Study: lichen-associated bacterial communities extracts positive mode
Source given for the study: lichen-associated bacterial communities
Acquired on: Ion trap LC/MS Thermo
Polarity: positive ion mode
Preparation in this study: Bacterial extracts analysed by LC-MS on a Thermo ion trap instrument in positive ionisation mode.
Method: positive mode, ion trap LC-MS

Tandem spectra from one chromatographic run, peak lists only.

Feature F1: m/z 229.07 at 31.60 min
210.97 100
128.73 86
146.94 46
210.23 41
229.01 38
192.95 28
187.05 27
100.72 18
215.13 12
144.22 11
160.93 9
139.71 9
140.85 9
204.42 9
173.10 9
188.88 8
110.90 7
154.19 7
199.62 6
177.12 6
109.51 6
158.67 6
114.93 6
80.85 5
213.50 5
182.96 4
201.27 4
133.01 4
165.20 4
70.94 4
169.27 3
130.99 3
152.90 3
126.44 3
82.85 3
122.15 3

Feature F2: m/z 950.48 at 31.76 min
779.79 100
817.42 98
814.55 93
806.29 88
865.22 85
933.24 83
905.56 71
881.85 64
869.32 59
782.13 59
751.31 55
921.90 53
930.17 52
679.15 51
724.11 48
649.44 47
770.69 46
935.04 45
537.69 44
851.09 44
931.36 39
864.30 37
825.21 37
878.51 35
916.89 33
852.44 32
892.04 31
807.30 29
893.37 29
915.39 28
785.28 27
904.22 24
728.38 24
703.71 22
815.21 21
444.49 21

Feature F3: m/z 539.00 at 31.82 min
355.02 100
521.27 21
309.03 21
492.98 12
423.00 11
184.85 9
424.23 5
481.02 5
265.78 4
378.44 4
504.06 4
320.82 4
283.63 3
399.00 3
395.75 3
510.12 3
511.22 3
293.22 3
503.44 3
170.69 2
470.44 2
502.30 2
496.45 2
450.80 2

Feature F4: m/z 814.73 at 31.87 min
814.53 100
703.26 68
746.74 50
763.09 50
470.69 47
615.07 39
796.01 37
585.19 37
639.13 35
769.52 34
796.82 33
505.16 32
781.79 31
797.57 28
473.48 26
338.26 25
783.00 23
659.19 21
448.34 19
792.42 19
785.75 17
770.19 15
775.39 14
757.90 14
745.44 14
679.14 14
729.65 13
604.36 12
756.47 12
481.20 10
779.56 8
406.76 8
506.39 8
545.37 7
436.21 5
620.44 5

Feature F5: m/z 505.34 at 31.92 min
333.12 100
487.32 77
458.08 37
478.47 35
284.59 27
459.14 26
334.20 24
434.80 23
376.87 23
469.58 22
505.47 21
444.32 20
234.99 19
489.06 16
422.38 14
360.71 14
486.18 13
468.33 13
366.25 12
387.10 11
477.27 11
463.91 11
344.59 11
349.20 8
462.12 8
351.37 8
217.26 8
488.42 7
433.27 7
321.11 7
436.48 7
189.02 7
415.95 7
424.89 6
225.10 6
447.11 6

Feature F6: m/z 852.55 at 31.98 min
835.21 100
551.47 82
766.51 69
300.96 66
559.49 54
417.02 49
808.17 47
852.50 43
652.44 43
805.45 41
266.06 36
379.23 35
426.24 33
833.67 29
792.27 28
837.54 25
817.57 24
356.92 22
808.97 21
834.37 21
283.06 20
783.51 20
710.20 20
815.59 20
698.01 19
738.18 18
574.26 18
737.29 18
270.90 17
784.44 16
800.33 13
665.23 12
807.26 12
789.49 12
284.40 11
801.42 10

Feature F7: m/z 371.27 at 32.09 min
353.19 100
335.08 41
283.20 10
317.13 9
271.29 7
253.18 7
301.00 6
244.94 6
249.01 6
208.64 6
226.87 6
211.09 5
235.10 5
222.94 4
258.93 4
183.04 4
257.18 4
277.12 3
239.27 3
311.06 3
215.02 3
176.70 3
134.99 3
225.19 3
325.10 2
243.85 2
213.13 2
198.88 2
312.91 2
119.08 2
354.45 2
342.47 2
270.29 2

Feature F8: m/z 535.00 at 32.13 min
333.10 100
299.27 30
517.27 22
163.25 21
516.05 19
247.16 17
285.06 16
474.53 14
485.20 12
419.17 12
488.73 11
426.92 10
467.00 9
330.86 9
493.62 8
437.05 8
491.04 8
495.20 7
292.88 7
478.72 7
369.00 6
352.15 6
237.05 5
431.17 5
315.23 5
449.42 5
529.10 5
463.53 4
327.12 4
332.49 4
490.03 4
334.83 3
466.18 3
252.93 3
422.39 3
389.88 3

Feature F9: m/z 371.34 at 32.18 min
353.22 100
335.10 55
317.28 12
244.90 12
354.17 12
225.04 10
227.05 8
183.22 7
252.25 6
197.06 6
253.20 5
277.17 5
243.03 5
325.15 5
209.08 5
235.30 4
239.08 4
237.18 4
307.22 4
300.18 4
259.09 4
275.23 4
229.13 4
352.38 4
198.87 4
299.41 3
240.69 3
283.25 3
278.18 3
335.94 3
267.23 3
310.48 3
255.14 3
280.21 3
158.92 2
236.25 2

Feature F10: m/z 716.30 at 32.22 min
697.97 100
716.51 41
380.02 38
633.05 37
379.16 29
687.15 25
696.96 25
430.19 24
566.36 24
679.51 21
665.21 19
685.36 18
508.17 18
549.02 15
655.55 14
684.63 13
446.54 12
597.00 11
571.22 10
545.05 10
623.39 10
431.46 10
532.76 9
465.21 9
643.22 9
666.08 8
695.83 8
597.65 8
530.96 8
578.41 7
512.78 7
579.90 7
653.13 7
687.89 6
556.21 5
670.95 4

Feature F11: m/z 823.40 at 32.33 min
804.48 100
823.29 95
581.16 61
666.00 59
772.25 40
530.30 39
805.59 39
520.48 32
676.77 31
725.30 31
796.51 29
592.14 29
639.21 27
802.07 27
792.17 26
754.40 24
534.27 24
625.14 23
513.61 23
740.83 22
460.32 22
535.25 20
424.16 20
790.97 19
630.82 18
532.98 18
765.99 18
807.11 17
639.94 17
551.28 16
821.24 15
789.31 15
380.80 14
539.36 13
722.12 12
697.31 12

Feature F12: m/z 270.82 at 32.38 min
253.08 100
98.90 45
184.95 39
271.05 36
210.10 18
228.99 18
81.01 13
252.27 13
215.38 12
239.96 12
224.65 11
227.31 11
154.93 11
198.95 10
241.21 9
214.09 7
134.19 7
243.16 6
140.90 6
248.37 6
225.29 5
169.81 5
242.08 5
86.97 5
203.70 5
159.21 5
131.12 5
156.08 4
196.94 4
201.08 4
171.26 4
128.95 4
246.63 3
217.72 3
262.55 3
126.78 3

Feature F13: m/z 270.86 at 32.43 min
253.05 100
185.02 72
184.37 37
98.80 33
253.96 26
252.09 26
211.09 21
86.75 21
258.47 20
256.73 19
161.12 18
247.60 18
240.23 18
225.76 15
116.65 14
168.76 14
224.99 13
239.31 13
243.00 13
162.98 11
228.04 11
126.89 10
255.30 9
246.55 9
172.88 8
238.13 8
108.67 6
199.00 6
228.86 6
241.77 5
270.80 5
226.89 4
196.85 2
147.16 2

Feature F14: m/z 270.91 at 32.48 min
252.95 100
98.96 40
185.13 29
184.46 29
82.93 21
221.47 14
169.11 13
144.07 13
240.40 12
196.92 11
228.12 10
86.85 10
80.75 10
122.84 9
226.96 9
176.10 9
223.94 8
264.31 7
243.05 7
96.48 6
157.35 6
265.59 4
128.97 4
211.29 4
116.73 4
251.87 4
244.06 4
134.84 4
167.10 3
254.12 3
256.69 3
213.01 2
159.02 2
94.91 2
118.99 2

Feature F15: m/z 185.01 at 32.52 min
98.91 100
68.96 44
80.97 31
70.89 14
87.12 12
79.09 10
56.97 8
139.60 4
97.21 4
116.91 4
167.05 3
112.76 2
111.18 2

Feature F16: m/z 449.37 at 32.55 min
431.10 100
421.39 38
435.30 30
449.38 25
259.29 21
422.23 20
407.25 17
412.34 17
377.36 17
375.21 16
404.38 16
322.69 14
366.96 13
365.48 13
406.28 13
361.19 11
416.77 10
390.82 9
303.74 8
425.57 8
243.27 8
213.97 7
413.33 6
272.74 6
338.29 6
308.07 6
369.16 6
238.95 5
260.96 5
339.01 5
389.41 5
393.19 5
375.99 5
211.93 5
379.19 4
371.10 3

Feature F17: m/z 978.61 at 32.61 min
934.33 100
886.28 58
776.07 55
915.75 54
387.52 47
927.70 46
781.67 44
821.30 43
752.36 40
878.96 34
904.56 33
433.16 33
880.47 33
852.52 31
889.71 30
710.22 29
589.28 28
914.26 28
946.66 28
876.68 26
917.32 25
640.82 22
941.50 22
825.03 21
509.88 19
413.01 17
960.24 16
758.30 15
862.47 14
585.75 13
755.06 12
753.46 10
910.36 9
863.10 8
842.51 7
810.67 6

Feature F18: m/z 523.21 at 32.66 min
522.82 100
523.54 54
408.92 39
464.86 37
504.08 36
495.28 30
407.02 28
472.90 27
310.83 25
485.04 20
498.30 20
276.24 20
480.08 16
505.19 16
486.62 16
451.92 15
232.75 14
487.30 14
482.28 13
377.26 13
478.36 13
454.22 13
272.13 13
355.35 13
521.31 13
491.39 13
471.66 12
352.16 12
193.09 11
410.53 11
299.34 11
151.01 11
196.84 10
395.99 10
509.96 9
366.24 9

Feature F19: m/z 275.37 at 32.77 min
275.24 100
243.25 13
257.24 2
248.22 1

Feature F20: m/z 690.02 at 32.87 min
378.87 100
551.94 90
641.56 85
621.48 80
645.51 60
547.21 50
578.69 38
617.41 37
604.30 34
534.02 34
457.36 34
646.55 28
242.82 25
669.59 25
561.26 20
672.08 17
461.17 16
308.41 16
588.15 14
661.65 12
630.68 12
471.61 12
447.38 11
509.28 10
586.88 9
441.36 9
486.96 7
481.18 7
660.47 6
478.37 5

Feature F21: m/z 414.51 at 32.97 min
339.16 100
321.13 57
225.42 12
229.11 12
340.36 11
304.03 10
211.07 10
345.36 9
305.06 9
317.87 9
203.17 8
215.13 7
278.14 7
243.02 6
280.19 6
292.24 5
227.07 5
230.99 5
252.07 5
320.06 5
283.23 4
147.17 4
309.13 4
346.98 4
306.19 4
176.95 4
188.90 4
160.68 4
159.18 4
297.28 4
267.10 4
322.32 4
135.00 3
396.32 3
311.11 3
137.05 3

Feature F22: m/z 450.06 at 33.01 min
357.24 100
414.05 74
431.40 48
413.38 43
335.73 41
450.37 36
432.14 35
420.64 22
310.82 20
299.04 19
338.12 19
339.02 19
403.73 16
401.61 15
405.26 15
391.01 14
247.26 13
324.36 13
435.95 11
349.86 11
321.09 11
353.00 10
360.93 10
379.08 9
426.80 9
200.91 9
260.11 7
252.90 7
385.54 6
388.52 6
410.92 5
265.02 5
339.75 5
271.18 5
432.74 5
313.58 4

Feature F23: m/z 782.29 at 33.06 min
494.38 100
782.10 13
764.54 11
751.38 11
713.07 10
626.52 7
653.34 7
707.59 6
737.39 5
776.50 5
763.31 5
714.66 5
745.27 4
739.28 4
646.94 4
736.28 4
526.26 3
725.46 3
681.39 3
683.11 3
593.32 3
673.51 3
512.32 3
721.29 2
618.79 2
753.82 2

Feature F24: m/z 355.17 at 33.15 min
337.18 100
319.07 77
227.11 62
241.05 39
213.03 32
244.96 32
199.09 30
209.03 22
295.24 19
254.94 15
145.21 14
291.17 12
222.99 12
131.14 11
161.01 9
259.08 9
183.95 9
171.08 8
261.24 8
147.23 8
309.20 8
247.12 8
338.33 8
183.22 7
277.17 7
215.11 7
159.38 7
181.22 7
187.03 7
193.08 6
185.01 6
226.44 6
273.14 6
168.82 6
106.83 6
237.14 6

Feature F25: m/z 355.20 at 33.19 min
319.18 100
227.08 97
337.14 78
213.07 60
241.09 51
209.02 46
245.02 34
273.08 30
159.08 27
145.16 27
198.99 25
119.03 21
254.15 21
258.96 18
255.20 18
214.98 16
279.20 15
249.37 13
313.24 12
157.15 10
147.14 9
109.02 9
239.01 9
193.31 8
235.29 8
286.32 8
263.40 8
243.09 8
237.00 7
201.05 7
261.29 7
294.93 6
121.09 6
143.06 6
195.03 6
181.03 6

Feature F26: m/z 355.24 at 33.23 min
337.12 100
227.03 53
241.11 50
319.20 46
213.05 32
245.13 31
209.01 30
185.05 27
259.18 27
199.12 26
159.06 22
144.98 21
157.11 17
247.09 15
273.17 14
263.02 13
200.96 10
225.27 10
287.07 10
214.75 9
143.07 9
295.25 9
183.14 9
121.12 9
211.28 9
254.15 8
255.13 7
207.02 7
173.08 7
281.30 7
301.07 6
299.20 6
187.00 6
308.70 6
175.15 5
222.66 5

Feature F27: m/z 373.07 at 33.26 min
355.20 100
337.22 12
319.14 10

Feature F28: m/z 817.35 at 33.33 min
387.06 100
817.37 63
780.44 62
695.32 47
711.88 37
650.40 36
463.01 33
655.02 33
457.59 29
453.11 20
501.19 17
466.84 16
468.72 16
625.40 15
798.18 14
481.32 10
630.61 9
799.34 8
367.99 8
391.08 7
730.11 7

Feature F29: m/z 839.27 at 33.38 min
431.16 100
471.21 37
417.83 18
269.85 13
785.57 11
412.97 11
821.47 11
719.98 10
452.90 10
538.46 9
474.81 9
767.56 8
648.14 5
792.42 5
794.38 4
435.29 4
789.06 4
447.42 3
803.16 3
469.83 3
423.00 3
536.81 3
472.51 3
641.06 2

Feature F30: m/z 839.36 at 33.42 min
431.28 100
611.07 55
466.38 44
480.78 39
839.59 37
837.62 37
821.31 32
693.14 26
475.25 25
642.27 25
447.94 23
809.53 23
545.39 23
803.75 21
468.03 21
494.22 18
471.30 18
377.11 17
307.43 15
433.97 15
438.56 15
829.47 15
385.25 14
738.60 12
771.64 12
439.80 12
476.91 11
413.03 11
626.72 10
820.02 10
282.64 9
766.90 9
456.13 9
542.66 9
668.46 9
785.40 9

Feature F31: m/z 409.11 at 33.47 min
389.04 100
405.10 97
390.13 74
391.25 56
409.39 48
407.24 42
305.10 39
381.40 35
406.06 34
348.59 31
404.07 29
350.19 24
363.40 23
345.30 23
329.57 22
380.03 19
335.06 18
387.98 18
359.98 15
288.42 15
333.63 15
152.21 14
361.03 13
294.98 13
382.50 13
322.30 13
297.95 13
315.92 12
312.76 12
280.55 12
318.99 12
392.01 12
364.34 12
353.09 11
332.55 11
400.35 10

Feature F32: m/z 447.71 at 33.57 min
429.17 100
419.59 95
363.15 70
414.95 63
411.39 59
332.81 49
390.25 49
430.11 48
386.90 46
373.32 37
315.24 35
237.04 34
416.27 32
356.01 28
412.43 28
362.38 28
136.92 27
391.91 25
151.02 25
343.97 24
389.09 24
383.15 22
404.74 20
360.93 19
417.42 18
337.21 18
356.94 17
423.22 17
408.88 17
364.64 16
369.10 16
379.65 16
339.21 15
304.28 15
278.16 15
330.82 14

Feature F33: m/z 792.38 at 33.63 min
792.28 100
773.26 57
762.97 33
746.29 31
750.84 24
774.41 23
788.97 23
581.44 21
756.23 16
764.43 16
767.33 15
675.75 15
523.50 14
666.06 13
561.36 13
609.32 12
500.99 11
720.33 11
734.14 11
273.05 11
584.35 11
347.80 10
457.12 10
453.25 10
748.68 9
745.26 9
647.16 8
686.18 8
400.19 7
400.96 7
706.15 7
678.13 7
554.52 6
675.00 5
759.44 5
607.53 5

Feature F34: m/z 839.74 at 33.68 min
821.35 100
839.43 70
822.46 66
811.23 61
431.17 55
785.33 47
715.05 39
569.33 37
358.72 30
529.47 29
778.15 27
799.01 27
790.89 26
537.64 25
582.36 24
679.37 24
301.09 22
776.76 21
453.60 20
792.61 19
620.83 19
510.15 19
836.65 19
701.15 19
523.96 18
518.15 18
551.17 17
795.53 16
538.41 15
801.71 15
730.35 15
803.48 14
781.35 14
783.60 13
401.69 12
768.53 12

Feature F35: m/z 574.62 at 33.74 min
321.29 100
265.27 65
537.62 51
555.93 37
512.83 33
383.30 32
531.74 24
542.50 23
564.68 22
344.28 22
214.97 20
247.07 18
439.26 17
555.09 17
226.96 17
519.29 16
233.01 16
372.24 15
164.73 15
236.86 14
366.29 14
539.40 13
501.40 13
374.74 12
401.95 12
176.92 11
221.07 11
528.25 10
280.96 10
500.60 10
417.05 9
195.27 9
302.89 8
530.50 8
517.38 8
557.55 8

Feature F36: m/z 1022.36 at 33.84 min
1022.65 100
1004.18 42
964.04 27
906.08 18
745.88 12
921.31 12
860.80 11
889.82 5

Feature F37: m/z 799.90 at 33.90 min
799.80 100
781.36 96
714.24 96
742.31 94
772.35 81
715.43 53
755.81 52
727.86 49
756.44 46
509.15 44
551.21 44
749.43 43
681.96 39
398.35 34
731.16 32
596.11 32
745.47 31
741.15 29
530.29 29
645.46 28
639.51 26
789.85 25
519.45 25
440.20 25
782.17 24
683.82 23
770.99 23
326.49 22
619.22 22
775.68 21
549.20 21
393.88 20
767.16 19
602.11 17
763.43 17
663.01 17

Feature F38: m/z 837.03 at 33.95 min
791.91 100
837.32 99
819.53 66
599.91 54
694.29 44
809.55 44
818.36 41
752.99 37
815.53 36
767.83 35
580.46 32
774.20 32
762.44 30
700.51 26
759.80 25
793.39 25
301.17 23
689.48 22
779.83 22
594.66 22
772.17 20
541.85 18
624.35 18
708.31 17
432.70 17
834.81 17
750.91 17
710.49 17
601.33 16
660.67 14
669.68 14
808.30 14
355.87 13
699.35 12
590.49 10
760.79 10

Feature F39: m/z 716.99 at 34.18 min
575.34 100
699.35 70
698.27 58
649.16 53
671.38 39
645.34 34
533.19 31
296.33 30
490.06 30
603.89 30
441.15 28
674.20 27
689.37 26
637.36 25
643.36 24
647.91 24
417.23 23
672.49 20
680.23 20
628.30 18
503.24 17
540.70 17
580.68 17
670.10 16
621.39 16
452.88 14
607.09 13
665.69 13
615.68 12
381.16 12
629.71 11
697.29 10
484.88 10
545.62 9
627.48 9
687.19 8

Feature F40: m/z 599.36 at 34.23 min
543.06 100
599.40 64
581.25 58
540.66 56
580.52 47
333.23 35
518.85 35
535.44 24
334.99 22
554.11 18
486.72 18
570.72 15
340.77 13
569.52 13
582.05 12
287.20 10
553.44 10
359.34 9
555.32 8
462.08 8
566.76 8
561.20 7
329.02 7
525.24 7
385.87 6
286.29 6
453.28 6
415.46 5
579.42 4
541.43 4
314.55 3
454.43 3
449.34 3
